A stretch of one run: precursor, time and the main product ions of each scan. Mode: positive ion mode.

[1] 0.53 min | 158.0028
78.997,1043;97.008,4385;106.992,4827;125.002,10000;148.018,127;158.003,239

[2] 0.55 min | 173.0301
80.993,121;97.008,294;99.003,1340;104.008,152;122.019,6567;132.003,1691;150.014,10000;173.030,102

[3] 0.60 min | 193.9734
84.012,236;86.060,203;88.991,484;102.022,1170;107.001,988;107.960,1144;108.961,5254;112.006,761;120.033,626;120.065,373;129.021,599;130.017,10000;135.044,3450;148.027,2529;152.950,1288;153.033,416;159.102,710;170.959,2039;176.092,1212;176.105,242;177.113,614

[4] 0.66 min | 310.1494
81.034,745;83.049,588;84.045,592;85.029,858;86.060,578;87.044,1769;88.076,1036;95.049,776;97.029,532;98.060,1930;111.044,590;112.076,549;113.060,718;115.039,685;116.070,1641;128.070,626;130.086,4521;131.070,924;136.076,539;137.059,918;138.055,565;144.101,959;146.081,2145;160.097,772;164.921,1088;165.055,541;172.097,619;224.091,781;228.086,539;242.102,946;260.113,1576;274.129,2150;278.123,2200;292.139,10000;292.169,745;310.147,8501

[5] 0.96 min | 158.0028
78.997,889;95.049,132;97.008,4189;102.091,374;106.992,4426;125.003,10000;130.008,121;140.070,170;148.018,130;158.003,192

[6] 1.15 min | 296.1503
96.044,115;109.029,103;124.075,126;134.096,93;162.076,202;169.796,103;173.097,111;190.085,133;192.065,108;198.115,113;207.114,112;208.133,116;232.097,125;250.070,152;250.109,158;250.144,172;251.103,181;254.111,108;257.161,112;278.069,195;278.107,334;278.140,351;278.175,236;279.098,223;296.150,10000

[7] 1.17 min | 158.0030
78.997,705;95.049,109;97.008,4226;98.060,356;98.096,147;99.044,155;102.091,468;106.992,4644;112.076,172;116.071,428;125.002,10000;140.071,177;148.018,170;158.003,306

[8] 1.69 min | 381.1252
138.124,457;162.055,566;171.081,537;173.096,662;187.077,591;189.091,787;201.090,638;215.070,600;272.091,918;274.107,1112;276.088,575;289.114,567;299.094,897;303.097,539;307.082,685;317.069,661;317.110,1956;318.099,975;319.128,752;321.108,848;327.089,677;335.081,1136;335.124,1783;345.103,2366;363.079,654;363.118,6104;363.154,812;364.106,1465;381.128,10000

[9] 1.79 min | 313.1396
91.054,603;98.060,382;109.065,419;125.060,379;135.081,468;159.081,458;162.092,364;175.075,676;178.085,443;182.081,387;190.087,457;192.101,433;194.117,370;208.096,709;208.133,371;221.078,393;223.144,401;225.087,1713;234.111,366;249.078,605;249.124,641;250.108,592;253.118,707;260.093,400;267.098,1042;267.135,874;268.118,704;277.077,445;277.116,920;278.068,358;278.103,455;295.091,1161;295.129,3894;296.079,706;296.114,1348;313.142,10000

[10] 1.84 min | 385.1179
137.060,2580;161.096,3250;175.075,2760;177.092,2552;185.095,2751;201.091,3163;203.071,3110;203.107,2702;213.092,2615;229.086,3997;231.102,3472;233.081,2757;241.085,3802;246.076,2741;257.082,3460;261.077,3396;267.100,2500;275.091,3750;285.074,2529;294.098,2708;295.130,2687;303.088,6497;306.098,3110;321.062,3443;321.094,10000;322.094,4222;339.117,3707;349.097,8507;349.138,3600;350.089,6843;350.124,4483;367.111,9386;367.155,6719;368.100,8204;368.141,4623;385.117,7259

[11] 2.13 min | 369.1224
173.096,1539;175.076,1509;187.075,1396;189.091,1665;199.075,1285;201.091,1777;203.070,1348;213.092,1284;215.107,1182;217.086,1414;227.069,1190;231.101,2104;241.085,1476;245.082,1513;259.098,1965;261.120,1360;262.108,1315;277.112,1517;279.132,1388;287.094,3341;305.109,4197;306.098,1527;307.128,1373;309.107,1875;315.089,1302;323.079,1395;323.122,4183;324.109,1329;333.105,5947;334.093,1724;351.078,1301;351.117,10000;351.156,2639;352.103,3091;352.143,1561;369.127,7672

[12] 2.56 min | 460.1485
130.159,10000;131.163,448;173.097,461;187.076,503;189.091,547;213.091,491;229.087,473;241.122,459;257.081,497;259.097,500;271.097,464;273.114,607;287.091,520;287.127,451;301.107,567;305.102,473;315.086,481;315.124,600;317.100,459;333.097,1094;333.133,487;343.081,522;343.119,555;347.113,528;351.108,455;361.089,1231;361.129,1056;379.098,1604;379.142,518;389.123,660;397.112,652;407.087,1231;407.134,1133;425.107,1364;425.148,879;442.163,545

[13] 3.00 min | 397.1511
157.101,4709;173.096,3760;189.091,3665;199.112,3684;203.106,3354;213.091,5137;215.107,3987;217.085,3911;227.107,5518;231.101,3547;243.101,4038;245.116,3772;255.102,4812;259.095,4436;269.117,5361;273.112,5391;287.092,3525;287.128,6787;291.123,3970;297.112,4045;301.108,3850;305.139,3354;315.086,3794;315.123,9321;319.119,3875;333.097,5259;333.134,7632;343.118,4153;351.107,3552;351.148,4778;361.130,9277;362.126,3777;379.102,3779;379.143,9873;380.135,4209;397.157,10000

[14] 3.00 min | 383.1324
157.102,3210;161.096,3096;173.096,3569;175.075,3032;187.112,3601;189.091,3669;199.112,3425;201.090,3035;203.107,3989;213.091,4258;215.106,4822;217.087,3225;227.107,4531;229.087,2976;229.122,3865;231.101,4988;245.117,4709;255.102,5015;257.116,3704;259.095,4722;273.112,7310;275.128,3677;277.107,3132;287.092,3386;291.123,4766;301.107,7910;301.143,4946;305.104,2983;319.118,10000;337.130,6372;347.113,8154;347.151,4004;365.123,8555;365.174,3184;366.162,3037;383.129,8369

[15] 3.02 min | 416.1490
201.090,1630;203.107,1772;215.107,2024;229.087,1632;243.102,2183;245.117,1866;247.097,1983;257.081,2006;257.116,1947;261.111,2059;271.100,1712;271.132,1742;273.112,2171;275.092,2255;289.107,4053;289.143,2017;291.123,1709;293.102,1787;299.127,1984;303.086,2146;307.117,3070;317.102,4132;317.138,3544;321.097,2764;321.134,1956;335.113,8100;335.150,3552;339.107,1864;345.096,2265;345.133,3400;353.123,5457;363.107,7441;363.145,6032;381.117,10000;381.156,4464;399.124,3987

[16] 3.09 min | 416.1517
201.090,1949;205.085,2196;217.086,1666;219.101,1912;229.086,1675;229.122,2203;231.101,1912;243.101,1919;257.080,1702;259.098,1576;261.112,2234;271.097,1713;271.131,2120;275.092,3630;275.128,1707;289.107,2839;299.092,1710;299.129,1781;303.086,2307;303.123,1709;307.118,2815;317.102,4006;317.138,3645;321.097,2213;321.134,1598;335.112,7212;335.149,5054;345.096,1875;345.133,3035;353.123,4866;353.160,2340;363.106,5049;363.145,5186;381.117,10000;381.156,5806;399.122,4001

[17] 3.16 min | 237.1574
95.049,95;103.075,102;111.117,781;125.006,365;139.021,2737;167.053,473;237.157,10000

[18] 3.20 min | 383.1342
109.065,3525;163.075,3237;171.117,3191;173.096,3359;185.096,4124;187.112,3457;189.091,4241;199.111,3215;201.091,3865;203.107,3416;213.092,4104;215.106,4436;217.086,4275;227.107,4526;229.122,4392;231.101,5425;241.122,3850;245.117,6182;255.102,3940;257.117,3955;259.096,5967;273.112,8643;273.148,3225;277.107,4255;291.123,5649;301.107,7866;301.143,4910;305.102,3403;319.118,10000;319.154,4946;323.114,3508;337.129,5273;347.112,8784;347.149,5044;365.119,8145;365.169,4099

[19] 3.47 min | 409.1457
157.102,1996;161.096,1885;173.096,2003;197.096,1781;199.111,1924;201.091,2075;211.112,2148;215.107,2236;229.122,1901;239.107,2152;241.122,1801;253.123,2190;255.139,1830;257.117,3054;267.105,1809;267.135,1827;271.133,2578;281.117,2397;283.133,1844;285.112,3052;299.128,3987;303.123,2245;313.107,1871;317.139,2891;327.123,3191;327.160,2467;331.118,2365;345.133,5098;345.170,2129;349.128,1849;363.144,3191;373.128,4426;373.167,1860;391.135,5161;391.179,2053;409.149,10000

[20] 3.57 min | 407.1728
114.091,2619;157.101,2431;183.117,2004;199.112,2029;209.133,2116;213.127,1996;223.113,2003;227.107,2309;229.122,1974;237.127,1983;239.107,2241;241.087,2004;241.122,3155;255.139,2590;265.122,2071;269.118,3053;279.138,1953;283.133,2837;287.129,2112;297.112,2348;297.148,3374;301.144,2542;311.128,1965;315.123,2690;315.160,3213;325.143,3992;329.139,2643;343.117,3648;343.155,5593;347.148,1975;361.122,2813;361.169,4044;371.149,5008;389.122,3025;389.163,6576;407.173,10000

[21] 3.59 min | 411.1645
145.102,3633;159.080,3511;173.096,3564;189.091,4128;199.112,4358;201.090,4839;203.106,3672;211.112,3386;213.127,3564;215.107,4155;227.106,4175;229.122,3540;241.122,4875;245.117,4167;255.103,3542;255.138,4490;257.118,3337;259.133,3599;269.117,5669;273.113,4062;283.133,5913;287.127,6304;301.107,3630;301.143,6875;305.139,3320;311.127,5005;315.123,5244;319.154,4211;329.138,9526;333.134,5239;347.149,9561;357.133,5513;365.160,5044;375.144,9326;376.144,4861;393.158,10000

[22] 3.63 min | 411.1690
109.065,3875;135.081,3625;159.081,3435;171.117,4021;173.096,4351;189.091,3806;199.112,4060;203.107,4177;213.091,3677;215.107,3972;227.107,4124;241.123,6699;243.138,3547;255.139,3752;269.118,4436;273.112,3848;283.133,4270;285.148,3599;287.128,5962;301.144,6792;305.139,3596;311.127,4534;315.123,4470;319.154,4275;329.139,9072;333.135,6030;347.113,3430;347.150,9512;351.145,3459;357.134,4124;365.163,3601;375.144,10000;376.147,3804;393.155,9443;394.152,4976;411.172,6250

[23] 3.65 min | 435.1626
161.096,2914;173.096,3809;175.075,3035;189.091,3445;195.116,3192;199.112,2949;209.133,2920;211.112,3838;215.107,3246;225.127,3531;227.106,2968;241.122,3370;251.143,3380;253.123,3771;255.102,4036;267.137,3562;269.117,4034;279.138,3240;283.133,5222;293.117,3537;297.149,3056;307.133,3355;311.127,6183;325.144,5769;327.160,4281;329.138,4448;343.154,4170;353.137,5761;353.176,3949;357.131,4523;371.149,8888;371.187,3321;375.144,3681;389.159,4026;399.141,8177;417.155,10000

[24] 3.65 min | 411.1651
109.065,3149;157.101,3525;173.096,3713;187.112,3157;189.091,3289;197.132,3113;199.111,3337;201.091,4104;213.092,3113;215.107,3250;227.107,4365;229.122,4041;231.102,3169;241.123,5054;245.118,3118;255.100,3186;259.132,3887;269.117,5322;273.112,3738;283.133,5308;287.128,4553;301.108,3269;301.144,6250;305.139,3352;311.128,4036;315.123,5801;319.154,3501;329.138,6318;333.133,5610;347.149,8823;357.133,4355;365.161,4187;375.142,8125;376.144,4163;393.154,10000;394.154,3667

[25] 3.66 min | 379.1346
157.101,1444;171.117,1927;183.117,1493;187.111,1462;199.112,1510;213.128,1331;215.107,1431;227.107,1995;229.122,1639;241.122,2183;243.138,1353;245.116,1605;255.102,1929;255.138,1995;269.117,2375;269.153,1927;271.133,1509;273.113,1835;273.148,1573;283.132,1443;287.128,2915;297.112,1613;297.149,2671;301.107,1560;301.143,1708;315.122,3394;315.159,3679;333.134,2734;333.171,1648;343.117,1854;343.155,3030;347.194,3062;361.128,3828;361.167,3777;361.211,1954;379.137,10000

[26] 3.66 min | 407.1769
114.091,3126;135.081,3118;157.101,3257;173.096,2993;183.117,3131;185.096,3541;211.112,3957;213.127,3241;223.114,2957;227.107,3662;237.129,3111;239.145,2918;241.122,4111;255.101,4072;255.137,4138;269.117,4295;269.151,3116;279.137,3118;283.133,5020;297.112,3416;297.149,4816;301.143,4098;311.128,3780;315.123,3528;315.159,4875;325.144,6207;329.140,4036;343.117,4439;343.154,9062;347.150,3056;353.138,3354;361.127,4682;361.166,6098;371.149,7475;389.113,5089;389.163,10000

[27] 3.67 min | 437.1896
83.049,3526;135.080,3609;157.101,4133;173.096,3994;189.091,3990;211.111,4270;223.112,3456;225.128,3426;227.106,3819;239.107,3823;253.123,4263;267.138,4780;269.118,3816;271.133,4008;283.133,3672;285.149,4043;295.133,4270;299.128,4458;309.148,4144;313.106,3641;313.143,6576;327.123,3966;327.159,5671;337.143,4060;341.139,4333;345.133,3606;355.154,8560;359.149,4396;373.124,5531;373.169,7386;391.140,4161;391.177,4004;401.161,8232;419.131,7519;419.180,10000;420.170,4224

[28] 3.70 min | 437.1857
135.080,2993;161.096,3573;173.096,4249;189.090,3400;211.112,3314;215.107,3760;227.106,3236;239.107,3342;241.121,4810;243.102,3152;253.123,4651;257.118,3358;267.138,4936;271.133,3906;281.117,4310;285.112,3512;285.149,3638;299.128,3640;309.149,3677;313.144,6108;327.122,3939;327.159,5341;337.143,3959;341.139,4417;355.116,2993;355.154,7482;359.150,4425;373.122,4813;373.169,7404;383.146,3936;391.140,3040;391.176,3420;401.162,7465;419.129,4587;419.176,9174;437.187,10000

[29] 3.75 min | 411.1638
109.065,3347;135.080,3240;139.075,3230;161.096,3389;171.117,3506;173.097,3918;187.111,3225;189.091,3481;203.106,3376;213.127,3521;227.108,5815;229.121,3882;241.123,4351;243.137,4207;245.117,3521;255.139,3320;259.132,3459;269.117,4482;273.112,3545;283.133,4185;285.149,3320;287.128,4172;301.143,7104;311.128,3594;315.123,4309;319.154,3491;329.138,6870;330.140,3716;333.134,3794;347.149,8540;357.133,4104;365.160,4810;375.142,7769;376.144,5317;393.155,10000;394.154,5254

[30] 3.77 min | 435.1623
107.085,778;109.065,907;119.085,889;157.102,649;171.117,648;173.096,833;187.112,664;199.112,662;211.112,785;225.128,679;227.107,659;237.128,652;265.123,1071;269.118,847;281.153,672;283.134,1089;297.149,911;307.132,720;311.128,1296;311.164,762;325.144,1403;329.138,1008;339.122,922;343.155,934;353.138,1256;353.175,687;371.147,1683;371.193,1060;373.165,703;375.145,917;389.159,1115;399.137,1199;399.184,808;417.151,2144;417.198,869;435.167,10000

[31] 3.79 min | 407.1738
107.086,1239;109.065,1207;157.101,1302;171.117,1394;173.095,1472;199.112,1481;211.112,1571;213.091,1385;215.107,1342;227.108,1569;237.128,1285;239.143,1237;241.122,1526;255.102,1282;255.138,1570;269.118,1713;269.153,1711;279.138,1223;283.133,2172;287.128,1324;297.112,1226;297.148,2440;301.143,2290;311.128,1436;315.123,1260;315.160,2241;325.144,2991;329.139,1479;343.154,4167;353.137,1262;361.124,1521;361.167,2986;371.149,2896;389.121,1688;389.162,4084;407.171,10000

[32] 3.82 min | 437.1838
95.049,4395;109.065,4119;159.080,4565;171.118,4077;197.096,3821;203.107,3648;205.043,6148;211.112,4473;225.127,3765;227.106,4638;229.123,3704;239.108,4406;241.123,4136;245.039,3813;253.123,4849;267.138,4877;281.155,3757;285.112,3668;285.148,3988;295.133,4766;299.127,3846;309.148,4253;313.144,7347;327.122,4172;327.159,6444;331.154,3776;337.145,4234;341.139,5259;345.171,4250;355.154,7586;359.149,4955;373.166,8556;383.148,3841;391.181,4861;401.159,7804;419.172,10000

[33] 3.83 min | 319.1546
145.101,1712;157.101,2472;159.080,1670;159.117,1808;161.097,1415;169.101,1629;171.117,2346;173.096,2337;185.096,1831;185.132,1716;187.111,1454;199.112,2409;201.091,1347;201.127,1407;211.112,1336;213.090,1783;213.127,2831;215.107,1770;227.107,2425;227.143,1981;229.122,1489;231.102,1474;231.138,1531;241.123,1825;245.116,1969;245.152,1479;255.101,1482;255.138,4199;259.093,1429;259.131,1722;273.112,2427;273.149,4750;283.133,1860;301.108,2883;301.145,4797;319.158,10000

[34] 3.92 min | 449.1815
95.049,3665;97.065,3742;107.085,3834;109.065,4637;119.086,4109;133.101,4479;135.081,4686;149.096,3668;157.101,3700;161.096,4302;183.117,3876;187.112,3717;189.091,4412;209.133,5444;211.112,3996;241.122,3957;255.138,3580;267.138,3594;271.133,4123;279.138,3918;283.133,3946;297.149,3989;307.133,4468;311.127,3721;325.143,5997;339.159,5641;343.153,4753;349.142,4017;353.139,6843;357.170,5331;367.152,6741;371.151,5292;385.163,6896;403.177,6198;413.155,6991;431.168,10000

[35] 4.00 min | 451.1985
95.085,5208;109.065,6454;119.086,6974;133.101,4986;159.081,5280;171.117,5009;173.096,5732;175.076,5050;185.096,4968;201.128,4810;217.123,4973;227.107,5230;255.138,5244;267.138,5230;281.117,5027;295.133,7051;299.128,6378;309.149,7827;313.142,8252;323.165,7394;327.122,5813;327.159,6328;341.175,7168;345.171,5836;355.155,6730;369.170,8315;373.129,5018;387.143,5194;387.184,10000;397.165,6319;405.155,6224;415.180,9173;416.175,4833;433.146,8505;433.190,7416;434.185,5989

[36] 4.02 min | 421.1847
107.086,2462;114.091,5851;145.101,2591;157.101,2481;171.117,2713;173.095,2737;177.091,2379;199.112,2703;211.112,2412;215.106,2596;227.108,2667;241.124,2588;251.143,2364;255.137,2605;269.153,3141;283.133,3446;293.153,2498;297.112,2443;297.149,3726;311.128,3284;311.164,4692;313.143,2343;315.124,2447;325.143,2444;329.176,2464;339.159,4386;343.154,2976;357.133,2415;357.170,6515;367.155,2481;375.142,2612;375.182,2660;385.163,5287;403.136,2311;403.179,6334;421.190,10000

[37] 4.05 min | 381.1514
107.086,2778;145.101,2786;157.102,2834;159.117,3154;171.117,3594;173.096,3711;185.132,3057;187.112,3313;201.127,2896;203.106,3271;211.112,3237;213.127,3333;215.107,4773;217.122,2979;229.122,5312;243.102,2761;243.138,3718;257.117,5088;257.154,3396;271.133,5669;271.169,3296;275.128,4600;285.112,3152;289.144,4819;299.128,5010;299.164,4705;303.123,4702;317.138,8091;317.175,4700;327.159,3137;335.149,5908;345.133,5664;345.170,4663;363.144,8003;363.181,5039;381.152,10000

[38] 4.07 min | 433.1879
83.049,1125;107.086,1364;109.065,1024;119.086,1075;123.080,958;125.060,1115;157.102,994;159.081,956;159.117,1017;171.117,1073;173.096,1321;223.147,1097;227.107,1007;237.128,969;239.106,1136;253.123,1304;267.101,1075;267.138,1063;281.154,947;291.137,1174;295.133,1296;295.169,987;309.148,1651;323.164,1554;327.159,1328;337.143,1034;341.174,1427;351.159,1930;355.156,1039;369.170,2401;387.142,1006;387.183,1794;397.166,1922;415.135,1389;415.179,2748;433.189,10000

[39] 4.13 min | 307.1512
133.101,288;145.101,300;157.101,356;159.117,466;161.096,288;165.048,664;171.116,355;173.096,503;173.132,442;175.111,335;185.048,300;187.112,434;189.090,286;199.062,373;201.090,340;201.127,515;215.107,448;215.143,465;217.074,1727;219.138,321;229.122,341;235.085,964;243.054,3440;243.101,379;243.138,906;247.132,365;261.064,10000;261.111,399;261.148,699;266.069,308;271.132,397;279.075,597;284.081,487;289.107,480;289.142,1103;307.153,1943

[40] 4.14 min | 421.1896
107.085,1573;109.065,1438;119.085,1816;149.096,1463;157.101,1649;159.117,1468;161.096,1562;173.096,1649;209.132,1467;215.106,1582;225.128,1484;227.107,1572;237.128,1487;241.122,1627;243.138,1526;255.139,1743;269.153,1775;283.133,1776;293.153,1764;297.112,1506;297.148,2294;301.143,1591;311.164,2590;315.160,1774;325.144,1728;329.137,2126;329.175,2013;339.159,3051;343.154,2388;357.170,4777;367.154,1930;375.183,2579;385.165,3532;403.127,3056;403.179,4425;421.188,10000

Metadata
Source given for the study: environmental samples
Mass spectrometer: Q Exactive
Preparation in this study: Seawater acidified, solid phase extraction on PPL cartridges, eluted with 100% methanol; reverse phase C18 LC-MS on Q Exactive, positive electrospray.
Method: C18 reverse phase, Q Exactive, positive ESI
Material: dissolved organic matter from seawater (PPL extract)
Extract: solid phase extraction (PPL), methanol
Title: Lab ETNP 2017 and 2018
Accession: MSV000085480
